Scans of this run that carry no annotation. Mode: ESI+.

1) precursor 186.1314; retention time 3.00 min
mass: [75.0260, 84.9585, 109.0668, 127.0920, 145.1044, 149.0956, 163.1154, 164.1188, 167.1062, 169.0970]
rel_int: [137, 290, 245, 262, 171, 123, 999, 126, 189, 123]

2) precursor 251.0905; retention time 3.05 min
mass: [83.0496, 84.9578, 130.0274, 139.0082, 159.0452, 183.0504, 195.0038, 221.0604, 241.0321, 251.0912]
rel_int: [176, 201, 176, 176, 227, 193, 189, 214, 189, 999]

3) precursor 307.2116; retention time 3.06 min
mass: [117.0914, 121.0133, 153.0036, 154.9799, 171.0152, 216.0365, 223.1192, 239.1152, 289.2076, 307.2107]
rel_int: [279, 469, 248, 200, 558, 200, 999, 358, 214, 692]

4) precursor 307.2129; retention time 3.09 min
mass: [121.0141, 137.0080, 153.0024, 155.0190, 223.1180, 225.0877, 239.1138, 241.1151, 305.1374, 307.2105]
rel_int: [470, 614, 596, 312, 901, 242, 687, 228, 228, 999]

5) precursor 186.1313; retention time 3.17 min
mass: [75.0244, 77.0068, 84.9597, 93.0367, 99.0614, 127.0934, 145.1051, 163.1147, 164.1185, 181.1249]
rel_int: [79, 58, 133, 109, 118, 339, 263, 999, 59, 166]

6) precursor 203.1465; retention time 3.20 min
mass: [95.0161, 127.0967, 145.1064, 146.1068, 158.0510, 163.1144, 167.1431, 181.1237, 184.1318, 200.1002]
rel_int: [193, 528, 774, 298, 242, 999, 197, 564, 193, 435]

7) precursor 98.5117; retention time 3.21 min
mass: [85.0226, 87.0016, 88.0226, 93.0360, 95.0120, 95.0310, 96.0081]
rel_int: [230, 85, 200, 100, 220, 210, 999]

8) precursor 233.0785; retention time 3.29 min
mass: [96.0044, 99.0456, 102.0219, 109.0988, 117.0029, 142.0843, 167.9240, 173.0343, 200.0948, 233.0761]
rel_int: [122, 108, 135, 127, 116, 111, 124, 114, 130, 999]

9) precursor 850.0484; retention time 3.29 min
mass: [228.9076, 236.9564, 245.9366, 246.9211, 248.9189, 299.9367, 675.9977, 676.9915, 807.9995, 809.0121]
rel_int: [107, 65, 92, 95, 126, 89, 72, 69, 999, 123]

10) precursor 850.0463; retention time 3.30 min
mass: [129.1035, 227.9262, 245.9384, 246.9170, 299.9293, 543.9818, 675.9678, 807.9992, 809.0071, 850.0468]
rel_int: [49, 96, 115, 47, 84, 51, 74, 999, 240, 144]

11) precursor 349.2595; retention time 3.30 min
mass: [107.0444, 121.0153, 125.0075, 137.0072, 153.0030, 171.0095, 223.1193, 239.1105, 307.2110, 308.2119]
rel_int: [245, 426, 292, 725, 252, 263, 306, 404, 999, 343]

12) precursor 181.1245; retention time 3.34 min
mass: [85.0712, 123.0799, 124.0827, 137.0570, 141.9617, 158.1416, 159.9729, 163.1225, 175.0319, 181.1214]
rel_int: [90, 999, 237, 103, 153, 92, 180, 127, 112, 208]

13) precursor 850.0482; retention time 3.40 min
mass: [212.9149, 236.9573, 245.9363, 299.9301, 563.9595, 675.9854, 676.9959, 695.9783, 808.0063, 809.0009]
rel_int: [79, 47, 124, 66, 75, 181, 65, 63, 999, 149]

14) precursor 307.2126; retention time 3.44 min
mass: [121.0142, 137.0091, 153.0046, 171.0143, 172.0199, 200.0983, 205.1071, 223.1209, 239.1138, 307.2098]
rel_int: [496, 457, 293, 314, 188, 229, 191, 611, 495, 999]

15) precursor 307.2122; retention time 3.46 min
mass: [121.0143, 137.0070, 153.0028, 155.0200, 171.0137, 200.0974, 223.1197, 239.1135, 305.1725, 307.2114]
rel_int: [648, 580, 578, 309, 534, 179, 577, 552, 183, 999]

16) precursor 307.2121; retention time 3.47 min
mass: [118.9983, 121.0132, 137.0077, 153.0038, 171.0139, 200.1021, 223.1195, 239.1137, 240.1130, 307.2107]
rel_int: [274, 680, 376, 269, 379, 176, 999, 520, 239, 890]

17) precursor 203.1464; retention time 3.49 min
mass: [75.0256, 77.0044, 95.0139, 119.0523, 127.0946, 145.1055, 158.0528, 163.1172, 181.1256, 200.0978]
rel_int: [158, 159, 227, 178, 153, 165, 111, 999, 199, 223]

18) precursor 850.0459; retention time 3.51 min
mass: [210.9211, 227.9309, 233.9803, 245.9380, 451.9593, 635.9647, 655.9824, 675.9877, 808.0025, 809.0123]
rel_int: [66, 101, 58, 88, 70, 79, 74, 202, 999, 135]

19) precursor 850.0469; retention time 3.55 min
mass: [97.0613, 229.9214, 245.9383, 248.9165, 563.9694, 675.9872, 807.9998, 809.0081, 810.0035, 850.0457]
rel_int: [50, 49, 100, 109, 68, 89, 999, 292, 63, 89]

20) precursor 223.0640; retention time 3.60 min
mass: [105.0313, 160.9581, 165.0947, 181.1373, 191.0002, 191.9676, 207.0300, 209.0101, 214.1234, 223.0638]
rel_int: [291, 228, 199, 209, 834, 247, 897, 209, 199, 999]

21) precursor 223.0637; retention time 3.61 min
mass: [111.0442, 138.0422, 141.9586, 156.9971, 167.9882, 173.0765, 191.0014, 192.0044, 207.0319, 209.0176]
rel_int: [176, 247, 181, 233, 185, 181, 809, 304, 999, 257]

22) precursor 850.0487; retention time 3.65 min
mass: [155.9875, 243.9428, 245.9362, 246.9228, 299.9276, 563.9731, 675.9746, 807.9960, 809.0054, 809.9994]
rel_int: [68, 71, 137, 80, 80, 144, 111, 999, 214, 67]

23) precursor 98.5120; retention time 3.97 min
mass: [77.9988, 82.9980, 85.0250, 87.0037, 88.0041, 88.0230, 95.0163, 96.0099]
rel_int: [144, 57, 117, 999, 132, 210, 135, 186]

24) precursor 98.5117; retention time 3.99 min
mass: [77.9978, 85.0220, 87.0045, 94.0285, 96.0095]
rel_int: [216, 256, 999, 243, 216]

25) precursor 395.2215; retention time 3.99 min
mass: [113.0629, 113.9642, 122.0949, 154.0891, 171.0365, 201.9596, 208.0088, 309.1750, 325.1874, 395.2259]
rel_int: [97, 97, 91, 100, 91, 117, 111, 91, 109, 999]

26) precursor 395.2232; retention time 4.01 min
mass: [149.0162, 171.0320, 184.0146, 191.0385, 230.9578, 337.0953, 377.2054, 393.2011, 393.3055, 395.2238]
rel_int: [107, 73, 92, 75, 79, 92, 145, 107, 77, 999]

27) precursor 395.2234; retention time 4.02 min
mass: [183.0355, 199.1006, 221.0324, 221.0537, 251.1604, 336.9825, 337.1166, 337.2076, 393.2105, 395.2195]
rel_int: [100, 81, 81, 100, 87, 102, 88, 96, 110, 999]

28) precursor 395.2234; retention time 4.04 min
mass: [135.0797, 153.1302, 157.0182, 189.9875, 193.0690, 262.8625, 271.0605, 379.3191, 393.2066, 395.2231]
rel_int: [109, 129, 123, 120, 126, 112, 115, 137, 115, 999]

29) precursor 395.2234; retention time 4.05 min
mass: [160.9908, 163.0864, 166.9821, 179.8790, 182.1280, 191.0792, 248.0449, 315.9051, 347.1610, 395.2222]
rel_int: [114, 95, 100, 100, 102, 110, 107, 88, 95, 999]

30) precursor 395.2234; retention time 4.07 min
mass: [109.0612, 115.0087, 189.0432, 193.0707, 240.1564, 264.1707, 290.0438, 307.9701, 380.3091, 395.2212]
rel_int: [128, 149, 180, 189, 128, 149, 134, 134, 122, 999]

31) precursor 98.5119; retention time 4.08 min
mass: [76.0195, 77.9962, 82.0018, 85.0245, 87.0032, 88.0219, 96.0051]
rel_int: [98, 79, 86, 93, 999, 135, 180]

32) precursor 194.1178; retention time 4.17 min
mass: [78.9678, 134.9699, 135.0456, 147.1227, 150.0502, 151.0292, 179.1080, 181.0177, 186.0934, 194.1201]
rel_int: [155, 105, 285, 130, 124, 161, 93, 102, 130, 999]

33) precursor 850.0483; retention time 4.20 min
mass: [246.9262, 248.9159, 255.0925, 299.9258, 359.9522, 563.9608, 655.9851, 675.9786, 808.0057, 809.0045]
rel_int: [72, 99, 75, 92, 61, 87, 63, 154, 999, 183]

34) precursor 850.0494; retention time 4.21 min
mass: [185.9480, 207.9174, 228.9137, 245.9352, 246.9212, 431.9372, 675.9867, 808.0071, 809.0011, 850.0461]
rel_int: [115, 76, 71, 80, 67, 78, 169, 999, 248, 102]

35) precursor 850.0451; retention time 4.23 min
mass: [243.9420, 245.9346, 543.9564, 563.9662, 626.3740, 675.9826, 807.9969, 809.0018, 810.0282, 850.0405]
rel_int: [42, 162, 68, 85, 60, 152, 999, 167, 51, 43]

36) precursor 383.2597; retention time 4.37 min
mass: [102.0905, 117.0327, 239.1596, 242.0052, 270.1553, 293.1749, 313.2112, 331.1130, 381.2440, 383.2595]
rel_int: [123, 123, 123, 153, 129, 129, 193, 162, 748, 999]

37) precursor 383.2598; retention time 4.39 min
mass: [78.8931, 97.0656, 105.0357, 131.0054, 209.0786, 254.1544, 288.8004, 365.2529, 381.2444, 383.2567]
rel_int: [113, 101, 103, 103, 117, 103, 144, 151, 692, 999]

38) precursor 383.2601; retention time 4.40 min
mass: [105.0328, 139.0060, 157.0126, 157.9067, 253.0462, 283.1143, 325.0812, 339.9828, 381.2446, 383.2610]
rel_int: [104, 138, 102, 102, 121, 112, 107, 109, 271, 999]

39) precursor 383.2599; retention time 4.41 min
mass: [123.0377, 204.9482, 291.1674, 323.0591, 331.2152, 334.0925, 359.1208, 365.2427, 381.2465, 383.2574]
rel_int: [184, 100, 107, 117, 189, 102, 110, 112, 600, 999]

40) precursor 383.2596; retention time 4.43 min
mass: [127.0513, 129.0875, 191.0282, 209.8678, 210.0790, 277.0244, 365.2455, 381.2181, 381.2488, 383.2552]
rel_int: [97, 101, 90, 97, 85, 101, 115, 92, 313, 999]

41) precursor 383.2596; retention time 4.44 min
mass: [105.0328, 134.1001, 164.9837, 177.0193, 215.0205, 290.9756, 293.0495, 353.0271, 381.2436, 383.2636]
rel_int: [108, 74, 89, 70, 80, 74, 81, 74, 374, 999]

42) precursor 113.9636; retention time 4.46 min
mass: [76.0163, 90.9473, 91.0001, 91.0223, 93.0195, 99.0055, 100.9434, 110.9788, 113.9632]
rel_int: [125, 373, 135, 145, 100, 154, 84, 141, 999]

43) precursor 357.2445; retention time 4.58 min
mass: [119.0837, 160.9921, 163.0795, 165.0565, 181.0686, 221.0209, 297.1915, 323.2442, 339.2386, 341.2443]
rel_int: [254, 233, 999, 197, 287, 233, 233, 381, 344, 426]

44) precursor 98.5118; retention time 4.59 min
mass: [77.9984, 87.0030, 90.9465, 94.0291, 95.0086, 96.0077, 96.9942]
rel_int: [108, 999, 117, 105, 117, 247, 111]

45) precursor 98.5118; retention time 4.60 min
mass: [77.9963, 79.0208, 82.9948, 87.0040, 88.0207, 89.0067, 90.9461, 96.0088, 96.1291]
rel_int: [177, 132, 144, 999, 102, 63, 83, 511, 55]

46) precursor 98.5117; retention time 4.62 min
mass: [76.9999, 78.0103, 87.0028, 88.9503, 96.0095, 97.0085]
rel_int: [91, 42, 999, 65, 604, 88]

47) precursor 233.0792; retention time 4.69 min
mass: [105.0319, 116.0275, 127.0510, 145.9468, 147.9908, 177.0055, 185.9644, 192.0906, 229.0169, 233.0813]
rel_int: [104, 123, 101, 130, 142, 149, 117, 171, 139, 999]

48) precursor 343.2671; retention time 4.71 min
mass: [77.0038, 95.0162, 105.0335, 163.0765, 164.0830, 323.2418, 325.2585, 326.2598, 341.2552, 343.2691]
rel_int: [245, 260, 489, 999, 146, 175, 706, 172, 513, 303]

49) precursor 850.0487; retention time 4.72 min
mass: [227.9288, 228.9126, 236.9559, 246.9171, 563.9612, 635.9672, 675.9742, 693.9930, 808.0013, 809.0006]
rel_int: [87, 78, 96, 174, 106, 87, 120, 104, 999, 107]

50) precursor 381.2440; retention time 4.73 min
mass: [149.0582, 165.0123, 184.9530, 211.0748, 212.8423, 242.0805, 246.0142, 294.9729, 345.2184, 381.2411]
rel_int: [155, 220, 141, 123, 144, 130, 130, 144, 141, 999]

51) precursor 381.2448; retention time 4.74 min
mass: [83.0855, 113.0274, 160.9972, 175.0604, 179.8812, 204.8743, 230.9655, 245.0170, 280.8630, 381.2407]
rel_int: [101, 89, 94, 96, 128, 94, 111, 111, 91, 999]

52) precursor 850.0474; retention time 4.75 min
mass: [134.9922, 167.9391, 245.9362, 248.9189, 319.9266, 561.9651, 563.9656, 675.9885, 808.0033, 809.0067]
rel_int: [79, 82, 124, 95, 87, 116, 105, 145, 999, 172]

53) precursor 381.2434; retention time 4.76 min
mass: [116.9975, 167.0034, 171.0111, 220.1007, 231.0246, 240.0508, 253.0800, 280.9388, 287.0498, 381.2456]
rel_int: [137, 127, 123, 144, 123, 144, 123, 155, 134, 999]

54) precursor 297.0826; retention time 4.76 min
mass: [79.0534, 81.0713, 85.0280, 170.1655, 205.0141, 225.0387, 277.2241, 281.0539, 283.0335, 295.1937]
rel_int: [821, 435, 425, 445, 435, 534, 475, 999, 455, 485]

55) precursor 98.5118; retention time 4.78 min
mass: [74.9703, 87.0040, 96.0092]
rel_int: [106, 999, 914]

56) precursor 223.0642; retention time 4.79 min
mass: [77.0379, 123.0900, 123.9820, 149.0235, 161.0168, 191.0034, 195.0391, 207.0321, 211.0020, 223.0624]
rel_int: [300, 294, 264, 270, 331, 355, 392, 999, 411, 772]

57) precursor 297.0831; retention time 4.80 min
mass: [190.9977, 209.0096, 237.1781, 248.9888, 263.2105, 265.0117, 266.9980, 280.2365, 281.0568, 283.0255]
rel_int: [999, 651, 504, 678, 522, 641, 513, 504, 586, 614]

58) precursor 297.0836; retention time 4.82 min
mass: [91.0586, 209.0141, 225.0455, 248.9919, 267.0004, 279.2329, 281.0548, 282.0505, 283.0295, 297.0849]
rel_int: [364, 259, 930, 732, 999, 287, 683, 303, 441, 299]

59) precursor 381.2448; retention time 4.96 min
mass: [127.9744, 138.0358, 140.9651, 149.0415, 149.0590, 180.0112, 188.9583, 317.0018, 362.2023, 381.2431]
rel_int: [102, 80, 75, 84, 89, 130, 121, 86, 91, 999]

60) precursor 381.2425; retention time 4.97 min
mass: [134.9397, 145.0427, 164.8695, 253.1038, 262.0732, 287.0110, 309.0157, 359.2915, 363.2297, 381.2426]
rel_int: [90, 88, 88, 99, 112, 103, 107, 101, 95, 999]

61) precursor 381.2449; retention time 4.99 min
mass: [95.0457, 166.9951, 211.1475, 217.9959, 262.7934, 295.1561, 303.1798, 344.8960, 359.2271, 381.2474]
rel_int: [126, 117, 126, 123, 117, 171, 130, 120, 130, 999]

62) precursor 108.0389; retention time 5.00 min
mass: [77.9978, 84.0159, 85.0211, 87.0040, 88.9320, 93.0224, 96.0084, 97.0088, 99.0151, 105.0402]
rel_int: [195, 96, 127, 999, 74, 113, 195, 125, 98, 214]

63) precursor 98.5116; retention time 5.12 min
mass: [77.9983, 86.0166, 87.0031, 88.0222, 94.0290, 96.0089, 97.0078]
rel_int: [147, 91, 999, 103, 56, 678, 72]

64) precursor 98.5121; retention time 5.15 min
mass: [77.9994, 86.0055, 86.9670, 87.0039, 88.0235, 90.9911, 94.0274, 96.0084, 96.0326, 97.0107]
rel_int: [78, 99, 67, 999, 158, 62, 67, 476, 62, 67]

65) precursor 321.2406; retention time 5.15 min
mass: [98.9757, 143.0051, 157.8939, 159.0422, 160.9925, 169.0824, 174.1914, 281.9626, 319.2247, 321.2375]
rel_int: [95, 122, 109, 120, 103, 97, 95, 95, 999, 462]

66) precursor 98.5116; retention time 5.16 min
mass: [77.9979, 82.9969, 87.0036, 87.9192, 95.0093, 96.0090]
rel_int: [170, 73, 999, 73, 71, 589]

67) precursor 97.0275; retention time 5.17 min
mass: [77.9971, 87.0030, 90.9459]
rel_int: [57, 999, 70]

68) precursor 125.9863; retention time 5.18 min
mass: [84.0427, 84.9588, 96.0108, 100.9905, 102.9361, 102.9717, 104.9742, 105.0359, 108.0456, 118.9914]
rel_int: [118, 999, 118, 90, 90, 301, 93, 315, 166, 138]

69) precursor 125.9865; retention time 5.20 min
mass: [84.9594, 92.9862, 96.0067, 115.0287, 116.9433, 123.0147]
rel_int: [999, 140, 111, 121, 82, 127]

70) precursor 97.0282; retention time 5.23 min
mass: [81.9374, 82.9951, 86.0074, 87.0033]
rel_int: [207, 107, 176, 999]

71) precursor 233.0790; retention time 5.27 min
mass: [105.0299, 128.9888, 132.9127, 136.9336, 139.0207, 162.9934, 168.9823, 171.0389, 177.0860, 233.0820]
rel_int: [132, 111, 121, 111, 132, 191, 128, 180, 139, 999]

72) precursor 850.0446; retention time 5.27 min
mass: [183.9477, 225.9320, 227.9212, 228.9094, 232.9232, 245.9381, 484.1096, 543.9769, 675.9797, 808.0010]
rel_int: [108, 74, 100, 206, 76, 92, 89, 121, 126, 999]

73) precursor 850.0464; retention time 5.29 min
mass: [245.9414, 297.9345, 404.8572, 675.9811, 693.9956, 807.9431, 808.0056, 808.9205, 809.0115, 810.0225]
rel_int: [113, 80, 66, 96, 92, 111, 999, 77, 128, 77]

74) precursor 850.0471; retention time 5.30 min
mass: [245.9413, 246.9179, 319.9364, 412.7267, 544.9467, 563.9809, 655.9841, 675.9787, 808.0023, 809.0090]
rel_int: [91, 133, 108, 58, 55, 68, 110, 119, 999, 153]

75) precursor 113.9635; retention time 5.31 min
mass: [85.0648, 86.0604, 90.9474, 91.9991, 94.9056, 108.9580, 109.9370, 113.9635]
rel_int: [107, 104, 192, 86, 150, 165, 34, 999]

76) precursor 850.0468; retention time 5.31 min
mass: [197.0175, 227.9295, 245.9340, 254.9774, 299.9335, 388.9568, 543.9539, 583.9727, 808.0037, 809.0005]
rel_int: [66, 86, 88, 74, 131, 65, 65, 119, 999, 119]

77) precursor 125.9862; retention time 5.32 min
mass: [84.9233, 84.9606, 102.9709, 110.9695]
rel_int: [50, 999, 77, 114]

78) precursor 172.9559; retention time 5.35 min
mass: [84.9594, 90.9037, 99.0437, 115.0767, 126.0275, 131.9292, 139.9877, 140.9979, 149.9405, 155.0338]
rel_int: [184, 155, 119, 137, 137, 999, 144, 141, 562, 119]

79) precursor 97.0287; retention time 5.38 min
mass: [78.0000, 86.0052, 87.0040, 87.0397, 87.1086, 94.0135]
rel_int: [288, 182, 999, 101, 66, 212]

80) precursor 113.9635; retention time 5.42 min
mass: [85.0734, 90.9490, 91.0010, 95.0232, 100.0027, 100.9416, 101.0064, 108.0158, 113.9640]
rel_int: [96, 119, 267, 101, 124, 153, 85, 127, 999]

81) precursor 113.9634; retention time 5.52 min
mass: [75.9465, 81.9977, 90.9999, 108.9549, 108.9964, 110.9112, 113.9642]
rel_int: [66, 75, 91, 118, 66, 70, 999]

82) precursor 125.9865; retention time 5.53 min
mass: [84.9603, 102.9609, 104.9057, 117.9603, 118.9673]
rel_int: [999, 94, 74, 201, 70]

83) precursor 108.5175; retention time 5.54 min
mass: [77.9987, 86.9633, 87.0036, 87.9900, 96.0080, 104.0157, 105.0155, 106.0197]
rel_int: [250, 62, 999, 51, 559, 48, 130, 54]

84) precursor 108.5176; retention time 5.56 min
mass: [77.9963, 82.9959, 85.0063, 86.0056, 87.0033, 95.0114, 96.0088, 96.0365, 105.0157]
rel_int: [44, 53, 54, 127, 999, 123, 714, 55, 95]

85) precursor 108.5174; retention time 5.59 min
mass: [77.9978, 79.0170, 86.0068, 87.0039, 87.0476, 95.0117, 96.0090, 97.0113, 98.0150, 105.0140]
rel_int: [162, 53, 42, 999, 48, 80, 717, 81, 42, 98]

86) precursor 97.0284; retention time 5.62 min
mass: [77.9977, 86.0045, 87.0026, 93.0204]
rel_int: [76, 268, 999, 116]

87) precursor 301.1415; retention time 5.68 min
mass: [86.0962, 112.0234, 133.9273, 173.0603, 197.0144, 203.1036, 248.8827, 256.1361, 257.2539, 301.1412]
rel_int: [147, 153, 169, 128, 121, 144, 160, 160, 144, 999]

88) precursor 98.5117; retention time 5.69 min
mass: [77.9992, 79.0193, 84.9586, 85.0225, 87.0043, 88.0051, 90.0087, 93.0193, 94.0045, 96.0082]
rel_int: [357, 115, 110, 163, 629, 383, 126, 102, 163, 999]

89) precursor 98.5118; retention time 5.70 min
mass: [77.9983, 82.9890, 83.9359, 87.0044, 88.0032, 88.0227, 92.0008, 95.0113, 96.0100, 97.0087]
rel_int: [102, 45, 79, 999, 84, 141, 60, 110, 677, 162]

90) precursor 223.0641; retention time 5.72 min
mass: [94.0157, 100.9274, 133.0131, 159.9694, 188.9799, 191.0006, 207.0347, 209.0101, 210.0176, 210.9796]
rel_int: [243, 197, 254, 238, 274, 864, 958, 999, 212, 207]

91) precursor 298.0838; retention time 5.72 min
mass: [190.9990, 203.1755, 205.0188, 225.0440, 248.9908, 265.0248, 267.9994, 279.2288, 281.0507, 283.0296]
rel_int: [545, 416, 976, 999, 568, 779, 484, 484, 741, 870]

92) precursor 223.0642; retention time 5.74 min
mass: [108.1120, 135.9766, 163.0463, 178.9638, 182.9929, 191.0022, 203.1408, 207.0349, 209.0141, 212.1430]
rel_int: [312, 421, 492, 437, 554, 554, 382, 695, 999, 312]

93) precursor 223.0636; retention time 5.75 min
mass: [84.9587, 118.9979, 123.1158, 158.0197, 159.9439, 163.0789, 191.0021, 207.0246, 209.0098, 223.0627]
rel_int: [606, 521, 500, 500, 446, 606, 999, 489, 617, 776]

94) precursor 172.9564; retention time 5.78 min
mass: [86.9940, 89.9083, 90.9027, 116.0718, 122.9338, 131.0406, 131.9290, 133.9096, 149.9420, 166.0047]
rel_int: [170, 155, 310, 145, 145, 194, 999, 184, 742, 291]

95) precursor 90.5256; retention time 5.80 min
mass: [74.9769, 76.0146, 77.9976, 85.0226, 87.0024, 88.0040, 88.0229]
rel_int: [106, 262, 90, 999, 574, 166, 647]

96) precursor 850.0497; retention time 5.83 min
mass: [227.9227, 236.9568, 248.9168, 319.9502, 431.9453, 606.4619, 750.6696, 807.9994, 808.9946, 850.0460]
rel_int: [103, 87, 78, 91, 91, 75, 86, 999, 199, 205]

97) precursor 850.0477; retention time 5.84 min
mass: [227.9226, 236.9619, 467.2378, 504.6028, 655.9749, 675.9770, 676.9750, 807.9969, 809.0118, 850.0383]
rel_int: [52, 114, 70, 60, 84, 113, 56, 999, 110, 161]

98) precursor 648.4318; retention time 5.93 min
mass: [89.0573, 149.0997, 171.0121, 233.1941, 277.2196, 337.1040, 338.1065, 373.2357, 603.4254, 648.4266]
rel_int: [134, 149, 157, 175, 187, 583, 421, 134, 128, 999]

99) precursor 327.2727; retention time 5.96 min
mass: [77.0047, 89.0563, 95.0153, 97.0511, 101.0434, 103.9806, 145.0691, 159.0857, 207.1266, 327.2691]
rel_int: [999, 106, 614, 111, 100, 116, 118, 100, 161, 356]

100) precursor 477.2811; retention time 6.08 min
mass: [129.9686, 150.8849, 184.9070, 207.0344, 223.0623, 252.1049, 299.0661, 315.1407, 383.2401, 477.2812]
rel_int: [105, 105, 121, 110, 202, 116, 171, 103, 158, 999]

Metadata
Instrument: maXis
Study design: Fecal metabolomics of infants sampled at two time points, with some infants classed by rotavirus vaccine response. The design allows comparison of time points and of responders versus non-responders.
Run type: blank
Title: CMI - UVA Fecal Metabolomics 10.11.2018
